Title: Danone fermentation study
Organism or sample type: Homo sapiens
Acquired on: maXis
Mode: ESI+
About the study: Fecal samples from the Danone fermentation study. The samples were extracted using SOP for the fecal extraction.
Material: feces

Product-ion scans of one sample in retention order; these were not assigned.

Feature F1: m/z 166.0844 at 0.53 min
above 70% of base peak | 120.0797
30-70% | 166.0858
below 10% | 84.9593 95.0824 110.0359 120.1594 124.0848 131.0513 134.0044 139.0728 143.9976 149.0611 152.0436 160.9762

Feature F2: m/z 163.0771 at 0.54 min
above 70% of base peak | 163.0753
30-70% | 105.0342
10-30% | 117.9835
below 10% | 102.9641 107.0440 120.0603 126.0300 129.1374 135.9364 139.0305 140.0704 146.0831

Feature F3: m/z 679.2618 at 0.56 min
above 70% of base peak | 365.1356
30-70% | 337.1040 366.1392
10-30% | 338.1115
below 10% | 85.8905 288.8354 308.0323 319.0023 326.0385 327.1802 343.0970 362.8273 366.0717 381.4322 403.9632 417.0800 610.0660 615.5688

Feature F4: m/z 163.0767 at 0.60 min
above 70% of base peak | 163.0769
30-70% | 105.0337
below 10% | 77.0409 117.0527 119.9696 129.0209 136.9543 139.0222 140.9853 153.0194

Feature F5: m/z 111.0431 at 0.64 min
above 70% of base peak | 111.0443
10-30% | 96.0091 97.0107
below 10% | 79.0130 87.0056 90.9495

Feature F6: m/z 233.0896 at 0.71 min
above 70% of base peak | 105.0334 191.0621 218.0705
30-70% | 81.0722 111.0446 149.9596 166.0782 209.0674 219.0117 221.0566 231.1334
10-30% | 85.0300 131.9746 176.1136 196.9637 209.2531 211.1178 226.8769

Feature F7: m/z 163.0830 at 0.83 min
above 70% of base peak | 105.0335
below 10% | 91.0546 97.0244 105.0011 130.0682

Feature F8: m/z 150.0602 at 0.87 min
above 70% of base peak | 105.0330
30-70% | 150.0614
10-30% | 132.0023 139.9845
below 10% | 104.0029 106.0314 145.0784

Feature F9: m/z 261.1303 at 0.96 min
above 70% of base peak | 261.1275
10-30% | 143.1085 171.0881 180.0917
below 10% | 107.0878 123.1177 125.0933 147.0782 150.9729 172.0910 177.0466 181.0450 191.0636 199.0621 217.0768 221.0715 234.9184 243.0413

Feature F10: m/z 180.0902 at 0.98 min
above 70% of base peak | 171.0867 180.0906
10-30% | 118.0457 125.0978
below 10% | 83.0804 84.9576 97.0925 98.9807 111.9666 116.0543 124.0493 127.0056 129.0161 131.9721 153.0710 160.0585 162.0775 168.0866

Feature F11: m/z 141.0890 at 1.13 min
above 70% of base peak | 141.0907
30-70% | 97.0640
10-30% | 95.0869 111.9682 113.9642 117.0384 118.9672 123.0425 125.0997 127.0514
below 10% | 80.0629 81.0666 98.9806 100.9478 116.9604 118.0253 126.0412 128.9841

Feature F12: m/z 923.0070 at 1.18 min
above 70% of base peak | 923.0104
30-70% | 677.9756 789.9905
10-30% | 247.9316 321.9323 453.9487 565.9580
below 10% | 175.9860 229.9238 250.9117 259.9318 319.9320 431.9452 433.9447 451.9546 545.9543 678.9730 790.9933

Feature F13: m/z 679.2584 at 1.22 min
above 70% of base peak | 365.1352
30-70% | 337.1011
10-30% | 338.1055 366.1406
below 10% | 167.0698 188.1230 199.1543 240.8584 282.0887 301.9778 308.3220 336.3775 364.1486 366.0840 377.9444 433.0586 555.9807 588.0159

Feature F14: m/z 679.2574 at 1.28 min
above 70% of base peak | 365.1372
30-70% | 337.1013 366.1405
below 10% | 243.0980 308.9754 334.0979 336.9924 338.1002 349.2247 351.0315 366.0845 367.1487 502.3531 508.9830 552.0051 556.7351 570.0413 635.1867

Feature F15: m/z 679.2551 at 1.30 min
above 70% of base peak | 337.1051 365.1338
30-70% | 366.1398
10-30% | 338.1024
below 10% | 243.1045 251.0695 274.9013 337.2326 364.8485 365.0912 367.0660 371.9333 416.7841 426.4982 606.8930 633.8996 637.5380 653.2176

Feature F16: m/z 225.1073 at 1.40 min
above 70% of base peak | 225.1079
10-30% | 117.9793 207.0734
below 10% | 96.0436 105.0195 113.0948 128.9636 141.9560 160.0476 161.9686 179.0010 182.9660 184.9680 197.0782 220.9855 221.0605

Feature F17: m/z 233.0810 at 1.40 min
above 70% of base peak | 233.0788
10-30% | 105.0362
below 10% | 79.0204 106.0349 117.0938 151.0712 161.0112 164.9505 178.9983 187.8540 188.0833 193.0395 196.0517 197.0093 197.1136 204.0123 207.0524 209.0704

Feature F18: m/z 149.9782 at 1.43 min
above 70% of base peak | 105.0315
30-70% | 149.9784
10-30% | 106.0358 122.0204
below 10% | 83.0528 97.9901 121.0634

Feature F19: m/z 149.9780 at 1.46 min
above 70% of base peak | 105.0330 149.9770
10-30% | 77.9402 90.9802 106.0353 122.0159 132.0050
below 10% | 95.0505 118.0368 120.9448 128.0271 131.0838

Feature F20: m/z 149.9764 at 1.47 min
above 70% of base peak | 149.9771
30-70% | 105.0341
10-30% | 122.0202
below 10% | 78.0433 79.0561 95.0888 105.9623 112.0282 115.0102 117.0445 118.0529 126.9697 129.0456 130.9769 131.9993 137.9945 138.9542

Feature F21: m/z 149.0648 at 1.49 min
above 70% of base peak | 105.0340
10-30% | 78.9937 92.0497 103.0425
below 10% | 130.0092

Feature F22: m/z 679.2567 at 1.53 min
above 70% of base peak | 365.1348
30-70% | 337.1025
10-30% | 338.1101 366.1400
below 10% | 139.0393 193.1560 238.8742 272.0399 339.1090 367.0978 367.1422 373.0438 465.4352 550.3757 562.1385 595.0509

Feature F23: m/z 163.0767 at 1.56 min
above 70% of base peak | 163.0739
30-70% | 105.0335
10-30% | 100.1140 105.0124
below 10% | 83.0141 106.0294 107.0815 115.0045 117.9767 135.0421

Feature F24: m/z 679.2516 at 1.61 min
above 70% of base peak | 365.1364
30-70% | 337.1041
10-30% | 338.1057 366.1429
below 10% | 160.9894 180.0020 189.0088 291.0177 338.0001 339.1092 363.0923 365.0786 367.1458 453.0467

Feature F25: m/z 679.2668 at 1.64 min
above 70% of base peak | 365.1355
30-70% | 337.1048
10-30% | 366.1440
below 10% | 139.0378 216.1060 322.0840 336.9134 338.1031 355.1902 367.1397

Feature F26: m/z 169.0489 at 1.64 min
above 70% of base peak | 169.0511
30-70% | 141.0552
10-30% | 126.0345 126.9646
below 10% | 84.9613 109.0259 109.0668 109.1495 111.0061 123.0792 131.9783 139.0351 142.0546 163.0155

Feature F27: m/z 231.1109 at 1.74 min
above 70% of base peak | 158.0982
30-70% | 168.0753 183.0045 189.9168 193.0001 197.0127 209.0537 209.7993 211.0438 214.0860 215.0303 215.0933 215.9505 221.7893 229.1031
10-30% | 126.0008 144.0827 179.0207

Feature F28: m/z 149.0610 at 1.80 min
above 70% of base peak | 149.0594
10-30% | 105.0335
below 10% | 93.0334 97.0069 106.0252 110.0015 116.9880 122.0211 123.9007 128.9498

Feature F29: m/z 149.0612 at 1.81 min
above 70% of base peak | 149.0588
10-30% | 105.0337
below 10% | 84.9566 91.0545 102.9692 113.9619 122.1302 126.9712 130.0880 132.0017 146.9715

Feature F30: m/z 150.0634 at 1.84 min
above 70% of base peak | 150.0629
30-70% | 105.0311
10-30% | 77.0414 95.0481 106.0349 108.0603 113.0949 122.0245 132.0023
below 10% | 80.9939 116.9819 128.0170 133.0911

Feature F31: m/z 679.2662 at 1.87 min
above 70% of base peak | 365.1350
30-70% | 337.1064
10-30% | 338.1108 366.1363
below 10% | 313.0074 365.0527 369.1929 466.0009 600.3011

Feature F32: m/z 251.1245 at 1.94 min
above 70% of base peak | 251.1216
below 10% | 109.0208 112.0851 114.0596 115.9575 143.0315 147.0025 149.0596 150.0092 159.0289 161.0622 203.0061 223.0891 224.0930 229.9409 230.0679 241.0467 245.0321

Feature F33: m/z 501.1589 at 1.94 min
above 70% of base peak | 501.1577
10-30% | 337.1033 498.1533
below 10% | 145.0692 163.0755 283.0207 313.0100 323.1124 352.8457 355.1400 389.1700 399.0726 401.0426 408.0144 463.2999 465.4496 481.7834 482.1944

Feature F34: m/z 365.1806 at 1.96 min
above 70% of base peak | 347.1649
10-30% | 98.9749 107.0582 168.9929 183.0520 185.0738 215.0257 238.9250 251.1356 259.0914 280.1584 290.0978 290.9181 291.0999 332.0714 339.0644 339.2251 357.2560

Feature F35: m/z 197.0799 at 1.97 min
above 70% of base peak | 151.0394
30-70% | 125.0578
10-30% | 105.0377 121.0311 123.0303 144.9896 152.0394
below 10% | 99.0480 121.0013 124.0723 151.0725 167.0762 174.9809 178.9547 184.0755 185.0829 187.0651 192.9810

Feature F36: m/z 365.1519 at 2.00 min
above 70% of base peak | 347.1690
30-70% | 167.0684 233.0925 348.1645
10-30% | 137.0614 141.0525 149.0168 199.0670 216.0804 243.0986 251.0859 282.0932 300.0561 318.1469 324.0765 335.1583 342.8912 363.1144

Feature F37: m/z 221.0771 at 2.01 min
above 70% of base peak | 221.0798
10-30% | 161.0406 177.9849
below 10% | 105.0350 122.0616 178.9997 197.0114 210.0604 215.0658

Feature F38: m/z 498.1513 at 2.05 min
above 70% of base peak | 185.0808
30-70% | 498.1522
10-30% | 153.0538 209.0733 337.1150
below 10% | 125.0589 154.0585 197.0823 251.1016 278.0801 281.0938 299.1129 301.0916 317.1272 328.0253 338.1093 407.1121 479.1928

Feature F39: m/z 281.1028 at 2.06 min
above 70% of base peak | 268.0717
30-70% | 223.0526 259.0615
10-30% | 98.9751 164.9850 168.0425 170.0573 185.0784 186.0884 187.0784 191.0321 191.0710 195.0630 197.0721 219.0195 232.0573 263.0861 281.1004

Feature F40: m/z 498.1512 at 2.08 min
above 70% of base peak | 185.0793
10-30% | 133.0457 153.0542 154.0641 170.0556 186.0893 209.0809 281.1021 337.1043
below 10% | 115.0394 167.0756 197.0869 227.0907 282.1062 299.1086 317.1133 385.0242 470.3560

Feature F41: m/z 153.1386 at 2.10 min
above 70% of base peak | 153.1382
10-30% | 95.0458 135.0871
below 10% | 85.0641 93.0270 105.0720 106.9966 107.0837 109.0615 119.0509 140.0271

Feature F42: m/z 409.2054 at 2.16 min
above 70% of base peak | 409.2052
10-30% | 98.0163 150.0642 261.1616 349.9576 361.0291 391.1967 393.0575 407.1808
below 10% | 166.9788 209.9114 225.0218 231.1473 262.1345 278.1512 313.0241 359.0103 387.1447

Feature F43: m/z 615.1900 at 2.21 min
above 70% of base peak | 337.1054
10-30% | 301.0740 338.1060
below 10% | 302.0800 339.1162

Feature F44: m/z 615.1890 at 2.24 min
above 70% of base peak | 337.1033
10-30% | 301.0726 338.1064
below 10% | 339.1118

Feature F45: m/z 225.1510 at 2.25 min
above 70% of base peak | 207.1475
30-70% | 85.0284 181.0489 208.1425
10-30% | 112.0873 123.1245 126.0614 134.0616 155.0676 171.0423 175.0508 182.0560 201.0018 204.0905 207.0701 209.1569 215.0298

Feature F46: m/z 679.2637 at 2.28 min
above 70% of base peak | 365.1340
30-70% | 337.1044
10-30% | 338.1012 366.1388
below 10% | 202.0836 214.9691 240.0010 334.7428 335.2175 337.0434 364.9770 365.0140 367.1401 375.1595 405.8670 425.1490 556.2557 676.2408

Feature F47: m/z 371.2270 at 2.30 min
above 70% of base peak | 133.0834
30-70% | 89.0586 177.1087 371.2305
below 10% | 81.0329 132.1064 134.0857 180.0664 205.0701 221.1389 222.1111 258.1984 273.8974 283.1782 295.0013 328.2076 353.2232 360.0473

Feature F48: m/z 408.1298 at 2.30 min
above 70% of base peak | 106.0307 408.1342
30-70% | 127.0353 230.1098 238.0507 253.0717 257.0157 268.0809 269.0880 295.0740 329.1402 362.1234 405.9872 406.1703
10-30% | 242.0788 281.1064 349.1134 359.0806

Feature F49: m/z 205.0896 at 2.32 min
above 70% of base peak | 205.0873
10-30% | 161.0629 183.0759 197.0102
below 10% | 88.9999 113.9628 118.9164 123.0833 134.1023 139.0681 158.0764 158.1218 160.9774 161.9671 163.0257 163.1068 168.1366 179.0042

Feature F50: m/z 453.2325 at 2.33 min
above 70% of base peak | 453.2279
10-30% | 435.2227
below 10% | 95.0515 105.0284 124.9951 152.0392 214.0657 272.0759 290.0401 337.0964 342.1898 377.0605 395.1356 407.4782 409.1807 436.2270 437.2339 451.2039

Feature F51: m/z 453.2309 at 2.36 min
above 70% of base peak | 453.2275
10-30% | 383.1678 435.2217 436.2246 451.2201
below 10% | 176.1084 194.0845 221.1564 223.0409 233.0843 249.1209 285.0125 291.0040 292.1710 322.1535 351.1067 380.3005 409.1669

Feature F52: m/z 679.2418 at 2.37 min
above 70% of base peak | 365.1345
30-70% | 337.1032
10-30% | 366.1375
below 10% | 191.0340 195.0128 197.0143 228.0492 260.3209 278.0453 338.0740 338.1140 366.0694 367.1331 444.4922 474.1252 555.0624 582.6228 668.7385

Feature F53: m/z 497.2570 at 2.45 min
above 70% of base peak | 497.2564
10-30% | 337.0992 479.2466
below 10% | 152.0571 171.0794 183.0794 191.9913 199.0936 202.1042 341.1276 349.1212 407.0714 411.1472 436.9374 453.2037 480.2517 495.1431 495.2409

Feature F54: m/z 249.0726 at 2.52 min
above 70% of base peak | 249.0764
10-30% | 159.0799 168.0717 197.0157 218.0666 225.0932
below 10% | 113.0195 121.1083 128.0585 147.0819 166.0544 169.0511 173.0078 186.1490 198.0869 205.0069 235.0663 244.0649

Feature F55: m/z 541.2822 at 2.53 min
above 70% of base peak | 541.2822
10-30% | 337.1010 498.4864 507.5038 523.2756
below 10% | 175.1219 221.1626 234.1275 249.1158 251.1254 270.9101 361.2260 458.1092 489.5113 500.2761 510.0155 525.2828 538.4959

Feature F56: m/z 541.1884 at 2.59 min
above 70% of base peak | 541.1915
30-70% | 337.1049
10-30% | 159.0796 181.0464 225.1073 235.0945 249.0389 329.1125 395.4790 458.1331 498.4947 498.9900 507.4870 510.0887 523.2917 532.8800 536.9969 539.2099

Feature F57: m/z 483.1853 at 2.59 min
above 70% of base peak | 481.2604
below 10% | 175.0708 187.0770 190.0613 205.0846 206.0869 207.1058 221.1080 249.1259 282.1552 288.1059 321.1556 333.0366 339.1400 465.1171 481.0608 481.0966 481.1703

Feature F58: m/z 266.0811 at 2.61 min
above 70% of base peak | 209.1158 249.1093 256.9401
30-70% | 99.0441 105.0156 126.0908 150.0892 163.0581 165.0676 175.0271 196.1063 208.1005 229.0751 231.1595 236.0754 248.0848 249.1526 252.1559

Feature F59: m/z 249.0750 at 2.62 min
above 70% of base peak | 249.0752
10-30% | 215.0230
below 10% | 84.9572 105.0392 137.9823 138.0907 141.0255 142.1207 145.0219 147.1156 151.0766 173.0840 195.1044 205.1095 213.1134 214.0338 223.9468 233.1187

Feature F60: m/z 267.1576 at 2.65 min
above 70% of base peak | 267.1555
below 10% | 94.0623 136.0483 141.0912 185.0587 188.0406 192.1333 194.0255 194.0639 212.0701 214.0449 215.0229 229.0940 232.1172 238.0991 245.0852 249.1242 265.1461
